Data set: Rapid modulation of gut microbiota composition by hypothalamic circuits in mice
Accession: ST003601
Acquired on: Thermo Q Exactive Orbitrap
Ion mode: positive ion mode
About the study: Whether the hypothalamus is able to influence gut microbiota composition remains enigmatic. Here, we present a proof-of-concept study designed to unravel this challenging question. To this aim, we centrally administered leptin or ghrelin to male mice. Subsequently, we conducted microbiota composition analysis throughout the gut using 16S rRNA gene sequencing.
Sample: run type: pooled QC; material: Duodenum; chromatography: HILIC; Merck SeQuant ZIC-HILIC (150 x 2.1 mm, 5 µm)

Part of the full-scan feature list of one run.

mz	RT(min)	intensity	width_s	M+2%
64.0297	11.86	1.6e5	16	-
169.0585	11.86	1.3e5	19	-
325.0430	11.86	6.1e4	13	-
98.0601	11.86	6.1e4	241	-
85.0607	11.86	3.3e4	132	-
79.0431	11.92	4.9e5	16	-
117.0658	11.92	3.7e5	16	-
77.0364	11.92	6.1e4	16	-
85.0761	11.92	3.0e4	55	-
73.0761	11.97	4.6e4	151	-
175.1082	11.97	4.4e4	32	-
166.0533	12.02	2.1e5	13	-
114.0623	12.02	2.1e5	68	-
218.0011	12.02	1.8e5	10	-
245.0119	12.02	1.4e5	10	-
285.9884	12.02	1.3e5	10	-
87.0553	12.02	1.2e5	16	-
76.0369	12.02	7.7e4	23	-
172.0967	12.02	4.6e4	16	-
140.0682	12.02	4.2e4	19	-
119.0816	12.02	4.1e4	10	-
360.1872	12.02	3.3e4	13	-
175.0865	12.02	2.7e4	90	-
408.3101	12.02	2.2e4	16	-
79.9898	12.08	9.6e5	13	-
110.0570	12.08	4.9e5	13	-
83.0578	12.08	4.5e5	49	-
65.0193	12.08	2.3e5	42	-
203.1025	12.08	1.9e5	13	-
83.0802	12.08	1.6e5	19	-
116.0341	12.08	7.8e4	13	-
204.1343	12.08	6.9e4	97	-
114.0986	12.08	6.3e4	71	-
150.0761	12.08	5.8e4	52	-
476.3060	12.08	4.2e4	119	-
145.1084	12.08	3.7e4	87	-
267.1716	12.08	2.9e4	26	-
162.0583	12.08	2.8e4	71	-
129.0767	12.08	2.3e4	26	-
60.0811	12.13	1.4e5	39	-
434.2242	12.13	2.6e4	23	-
178.0086	12.19	2.2e5	23	-
139.0552	12.19	7.9e4	19	-
568.2915	12.19	7.7e4	13	-
267.9780	12.19	4.3e4	13	-
130.0975	12.24	3.8e5	13	-
221.1132	12.24	1.8e5	13	-
245.9959	12.24	5.7e4	23	-
262.9860	12.24	5.6e4	26	-
174.9380	12.24	5.2e4	29	-
349.1711	12.24	4.8e4	16	-
84.0443	12.29	8.0e4	203	-
242.9252	12.29	4.3e4	23	-
311.9287	12.29	3.9e4	16	-
200.9746	12.29	3.0e4	23	-
95.0853	12.29	2.6e4	87	-
135.0791	12.29	2.4e4	77	-
204.0978	12.35	2.0e5	13	-
319.1608	12.35	1.5e5	20	-
249.1077	12.35	1.0e5	16	-
243.9415	12.35	9.6e4	29	-
173.0921	12.35	4.1e4	87	-
137.0458	12.40	9.9e5	42	-
83.0580	12.40	4.2e5	87	-
175.9543	12.40	1.4e5	29	-
82.0527	12.40	6.6e4	55	-
132.1069	12.40	5.4e4	55	-
123.0988	12.40	2.4e4	23	-
144.0767	12.40	2.3e4	32	-
191.9282	12.40	2.0e4	19	-
94.0526	12.46	5.6e5	48	12
107.9668	12.46	4.9e5	32	-
148.9934	12.46	1.8e5	39	-
205.0818	12.46	1.1e5	16	-
106.0526	12.46	9.1e4	228	-
178.9927	12.46	8.9e4	29	-
437.1332	12.46	7.7e4	16	-
165.9255	12.46	4.5e4	23	-
533.3250	12.46	4.4e4	42	-
149.0710	12.46	3.2e4	84	-
166.0935	12.46	3.0e4	71	-
230.2113	12.46	2.9e4	55	-
177.0870	12.51	6.4e5	13	-
786.5991	12.51	3.1e4	39	-
302.0630	12.51	2.6e4	23	-
118.0906	12.51	2.5e4	58	-
425.2504	12.51	2.4e4	13	-
220.0667	12.56	6.1e5	10	-
123.0553	12.56	4.7e5	19	-
66.0340	12.56	2.8e5	19	-
522.2032	12.56	2.1e5	13	-
83.0809	12.56	1.8e5	51	-
204.0867	12.56	9.5e4	16	-
640.4387	12.56	9.0e4	13	-
114.0552	12.56	7.1e4	45	-
306.1293	12.56	3.5e4	16	-
408.3104	12.56	3.2e4	55	-
138.0550	12.56	2.6e4	61	-
130.0651	12.56	2.6e4	29	-
139.1232	12.56	2.5e4	87	-
153.1021	12.56	2.5e4	81	-
132.1127	12.56	2.3e4	23	-
171.1127	12.56	2.3e4	26	-
159.0764	12.62	9.8e5	13	-
113.0709	12.62	1.5e5	247	-
401.2869	12.62	1.3e5	29	-
158.1540	12.62	3.4e4	94	-
520.3325	12.62	2.6e4	48	-
91.0290	12.62	2.5e4	45	-
118.0653	12.67	3.0e4	84	-
88.0757	12.73	7.6e5	42	-
260.0268	12.73	6.0e5	16	-
242.1149	12.73	5.6e5	13	-
62.0603	12.73	5.6e5	22	-
84.0574	12.73	5.1e5	26	-
198.0526	12.73	3.9e5	10	-
170.0923	12.73	3.7e5	29	-
122.0812	12.73	3.3e5	13	-
498.3398	12.73	3.2e5	13	-
129.1022	12.73	2.5e5	26	-
66.0340	12.73	2.5e5	16	-
114.0623	12.73	2.4e5	58	-
69.0449	12.73	1.3e5	106	-
254.0188	12.73	1.2e5	13	-
114.0985	12.73	9.8e4	96	-
110.0600	12.73	8.8e4	84	-
372.3105	12.73	8.5e4	270	-
152.0221	12.73	7.4e4	71	-
103.0865	12.73	7.3e4	354	-
173.0209	12.73	7.2e4	16	-
132.0977	12.73	7.0e4	29	-
276.0008	12.73	5.6e4	13	-
96.0572	12.73	5.0e4	22	-
256.1752	12.73	4.5e4	71	-
305.1449	12.73	4.2e4	19	-
110.0714	12.73	3.5e4	90	-
123.0995	12.73	3.4e4	29	-
80.9931	12.73	3.2e4	74	-
215.1254	12.73	3.0e4	71	-
156.1132	12.73	2.6e4	39	-
172.1331	12.73	2.5e4	65	-
68.0452	12.73	2.5e4	52	-
131.1204	12.73	2.1e4	52	-
85.0397	12.73	2.0e4	42	-
453.2818	12.78	3.7e5	13	-
248.1239	12.78	1.6e5	10	-
146.0924	12.78	1.5e5	16	-
470.3332	12.78	3.1e4	16	-
105.0740	12.78	2.3e4	48	-
225.2072	12.78	2.2e4	26	-
234.1083	12.83	2.1e5	13	-
113.1073	12.83	7.8e4	22	-
121.0840	12.83	5.4e4	29	-
130.1227	12.83	4.3e4	119	-
132.0613	12.83	2.3e4	77	-
217.1545	12.83	2.3e4	42	-
222.1487	12.83	2.0e4	45	-
251.1851	12.83	2.0e4	39	-
522.2029	12.89	4.1e5	13	-
527.1581	12.89	2.5e5	13	-
148.0968	12.89	1.4e5	16	-
276.1187	12.89	9.3e4	13	-
129.0770	12.89	3.5e4	48	-
353.2680	12.89	2.2e4	32	-
175.1164	12.89	2.2e4	32	-
329.3240	12.89	2.1e4	45	-
173.1285	12.89	2.1e4	16	-
134.1086	12.89	2.0e4	35	-
79.9898	12.94	8.2e5	23	-
177.0870	12.94	2.8e5	13	-
114.0622	12.94	2.2e5	51	-
758.5676	12.94	4.0e4	81	-
330.0726	12.94	3.4e4	29	-
95.0240	12.94	3.2e4	87	-
294.2271	12.94	2.7e4	65	-
303.1448	12.99	9.6e5	13	-
218.1134	12.99	4.6e5	13	-
207.0975	12.99	4.4e5	13	-
240.0953	12.99	3.4e5	19	-
242.1150	12.99	2.4e5	16	-
148.9934	12.99	2.0e5	32	-
175.9542	12.99	1.0e5	32	-
252.1440	12.99	7.6e4	16	-
114.0995	12.99	5.9e4	42	-
243.9415	12.99	5.1e4	23	-
81.0256	12.99	5.0e4	96	-
179.1035	12.99	4.4e4	19	-
215.1390	12.99	4.1e4	68	-
89.0791	12.99	3.8e4	87	-
213.9828	12.99	3.6e4	29	-
114.1276	12.99	3.3e4	61	-
157.1085	12.99	3.2e4	74	-
216.9847	12.99	3.2e4	19	-
189.1023	12.99	3.0e4	77	-
106.0685	12.99	2.9e4	58	-
112.0758	12.99	2.7e4	81	-
349.0732	12.99	2.5e4	19	-
72.0445	12.99	2.2e4	84	-
123.0553	13.05	4.5e5	29	-
133.0608	13.05	4.3e5	13	-
266.1595	13.05	2.6e5	13	-
123.9408	13.05	9.4e4	32	-
192.9445	13.05	7.8e4	29	-
350.7337	13.05	7.4e4	13	-
415.1930	13.05	4.4e4	23	-
121.9744	13.05	2.9e4	26	-
392.0336	13.05	2.6e4	26	-
137.0652	13.05	2.2e4	32	-
107.9668	13.10	5.2e5	32	-
235.0923	13.10	6.3e4	26	-
439.2661	13.10	6.0e4	23	-
278.1344	13.10	3.9e4	32	-
132.1130	13.10	2.9e4	35	-
191.9281	13.10	2.6e4	19	-
144.1383	13.10	2.3e4	90	-
239.1487	13.10	2.3e4	29	-
182.0303	13.10	2.2e4	35	-
104.0370	13.10	2.0e4	61	-
169.0971	13.15	3.1e5	29	-
142.9481	13.15	2.0e5	26	-
80.9480	13.15	8.7e4	84	-
227.9255	13.15	5.2e4	19	-
82.9449	13.15	3.7e4	26	-
304.8937	13.15	3.1e4	26	-
172.9563	13.15	2.9e4	23	-
376.3204	13.15	2.8e4	84	-
142.0974	13.15	2.5e4	16	-
368.2288	13.15	2.4e4	23	-
151.0351	13.15	2.0e4	29	-
204.0979	13.21	9.4e4	13	-
226.0797	13.21	5.2e4	13	-
430.3022	13.21	3.5e4	13	-
102.0550	13.26	4.9e5	13	-
84.0574	13.26	4.7e5	19	-
184.9856	13.26	4.0e5	13	-
61.0287	13.26	3.4e5	13	-
60.0811	13.26	1.9e5	48	-
83.0396	13.26	1.7e5	68	-
186.9810	13.26	1.6e5	13	-
226.0120	13.26	1.4e5	13	-
209.9459	13.26	1.4e5	32	-
110.0201	13.26	1.2e5	35	-
199.0012	13.26	1.1e5	16	-
139.9879	13.26	9.0e4	32	-
154.9902	13.26	8.0e4	13	-
156.0768	13.26	6.1e4	74	-
181.0144	13.26	5.5e4	16	-
199.9753	13.26	5.3e4	32	-
155.0814	13.26	5.2e4	90	-
152.0648	13.26	4.5e4	16	-
75.0571	13.26	4.4e4	119	-
192.1019	13.26	3.9e4	126	-
180.0217	13.26	3.6e4	23	-
159.1128	13.26	3.5e4	81	-
376.2952	13.26	3.1e4	87	-
234.9565	13.26	3.0e4	19	-
154.0862	13.26	2.9e4	65	-
352.2956	13.26	2.8e4	42	-
369.2631	13.26	2.7e4	42	-
241.0017	13.26	2.5e4	26	-
119.0815	13.26	2.2e4	29	-
90.0913	13.32	8.7e5	77	-
62.0603	13.32	4.6e5	35	-
373.2807	13.32	1.2e5	51	-
152.0706	13.32	1.1e5	51	-
114.0740	13.32	5.9e4	119	-
183.9747	13.32	5.0e4	23	-
93.0651	13.32	4.7e4	26	-
137.0709	13.32	3.9e4	90	-
601.3339	13.32	3.7e4	16	-
81.0492	13.32	3.3e4	19	-
142.0500	13.32	2.6e4	90	-
94.0526	13.42	4.8e5	263	-
82.0526	13.42	7.3e4	48	-
285.0691	13.42	5.9e4	13	-
162.0582	13.42	2.6e4	51	-
184.0732	13.48	9.7e5	13	-
124.9991	13.48	9.6e5	13	-
64.5264	13.48	8.8e5	13	-
794.2976	13.48	6.5e5	13	-
83.0629	13.48	6.3e5	16	-
84.0574	13.48	6.2e5	32	-
83.0580	13.48	5.8e5	22	-
553.1681	13.48	3.7e5	13	-
98.9833	13.48	2.7e5	13	-
66.0340	13.48	2.6e5	58	-
408.6430	13.48	1.9e5	13	-
117.0658	13.48	1.3e5	29	-
443.5881	13.48	1.1e5	13	-
166.0617	13.48	8.9e4	13	-
133.0988	13.48	4.9e4	35	-
245.1863	13.48	4.7e4	22	-
71.0241	13.48	4.2e4	16	-
115.0725	13.48	4.1e4	58	-
173.1285	13.48	3.5e4	74	-
67.0418	13.53	5.0e5	67	-
308.0905	13.53	4.0e5	16	-
257.9953	13.53	3.3e5	13	-
371.1689	13.53	2.6e5	16	-
266.1597	13.53	2.5e5	16	-
382.2260	13.53	2.3e5	10	-
131.0815	13.53	2.3e5	19	-
60.0811	13.53	2.2e5	45	-
86.0712	13.53	2.2e5	135	-
221.0181	13.53	1.9e5	16	-
75.0634	13.53	5.2e4	305	-
118.0836	13.53	5.0e4	19	-
92.0021	13.53	4.9e4	22	-
98.0713	13.53	4.2e4	32	-
155.0926	13.53	3.4e4	61	-
226.1647	13.53	3.2e4	116	-
107.0492	13.53	3.2e4	48	-
79.9898	13.58	7.9e5	119	-
79.0291	13.58	6.0e5	80	-
114.0624	13.58	2.5e5	35	-
138.1025	13.58	2.5e5	19	-
83.0561	13.58	1.8e5	16	-
138.0577	13.58	1.7e5	22	-
348.0793	13.58	1.3e5	22	-
358.0346	13.58	9.5e4	16	-
163.0713	13.64	1.8e5	13	-
365.0692	13.64	1.2e5	26	-
120.0477	13.64	4.3e4	19	-
269.1605	13.69	6.0e5	13	-
275.1347	13.69	3.8e5	10	-
387.2710	13.69	2.3e5	13	-
625.1157	13.69	8.3e4	16	-
630.0705	13.69	7.6e4	13	-
90.0576	13.69	4.5e4	22	-
146.0600	13.69	2.8e4	485	-
107.9668	13.74	4.5e5	16	-
608.0886	13.74	8.1e4	13	-
456.3181	13.74	7.5e4	16	-
106.0395	13.74	2.5e4	100	-
83.0578	13.80	3.4e5	19	-
283.1010	13.80	1.3e5	13	-
220.0927	13.80	1.3e5	13	-
75.0553	13.80	1.2e5	524	-
110.0599	13.80	6.4e4	19	-
161.1073	13.80	6.0e4	203	-
372.2240	13.80	4.2e4	13	-
178.9927	13.80	4.0e4	58	-
476.3058	13.80	3.7e4	29	-
217.1046	13.80	3.6e4	48	-
188.1280	13.80	2.8e4	42	-
330.0726	13.80	2.7e4	58	-
60.0559	13.80	2.7e4	87	-
106.0685	13.80	2.6e4	64	-
160.1331	13.80	2.5e4	61	-
171.1127	13.80	2.4e4	45	-
227.1249	13.85	6.6e5	151	-
123.0553	13.85	4.9e5	122	-
437.2506	13.85	1.2e5	16	-
204.0866	13.85	9.0e4	97	-
96.0574	13.85	5.3e4	42	-
121.0841	13.85	5.3e4	42	-
157.0972	13.85	5.2e4	344	-
90.0521	13.85	4.7e4	87	-
151.0866	13.85	4.5e4	93	-
164.9300	13.85	4.5e4	51	-
145.0971	13.85	4.3e4	170	-
542.0682	13.85	4.0e4	29	-
133.0799	13.85	3.5e4	55	-
158.9219	13.85	3.3e4	55	-
105.0700	13.85	3.3e4	64	-
150.0765	13.85	3.1e4	32	-
154.0862	13.85	2.9e4	58	-
147.1131	13.85	2.5e4	35	-
222.1488	13.85	2.5e4	45	-
87.0441	13.85	2.4e4	42	-
353.3240	13.85	2.4e4	58	-
114.0696	13.90	2.4e5	138	-
80.9480	13.90	9.3e4	61	-
114.0728	13.90	6.8e4	128	-
81.0490	13.90	3.1e4	23	-
175.1074	13.90	3.0e4	112	-
193.0820	13.96	3.6e5	13	-
234.1083	13.96	2.5e5	13	-
70.0652	13.96	1.2e5	180	-
153.0658	13.96	4.2e4	286	-
122.0600	13.96	2.9e4	55	-
352.2953	13.96	2.4e4	29	-
157.1084	13.96	2.4e4	180	-
144.0767	13.96	2.1e4	39	-
90.0913	14.01	8.7e5	35	-
90.9767	14.01	2.2e5	61	-
303.1449	14.01	1.2e5	13	-
74.0713	14.01	9.2e4	74	-
245.1858	14.01	9.2e4	13	-
175.9542	14.01	8.9e4	61	-
140.0818	14.01	8.7e4	334	-
110.0599	14.01	6.9e4	19	-
294.1291	14.01	4.2e4	19	-
165.1022	14.01	3.8e4	222	-
132.1131	14.01	3.0e4	45	-
236.9068	14.01	3.0e4	39	-
239.1487	14.01	2.7e4	215	-
137.0514	14.01	2.4e4	42	-
96.9218	14.01	2.4e4	55	-
136.1120	14.01	2.3e4	26	-
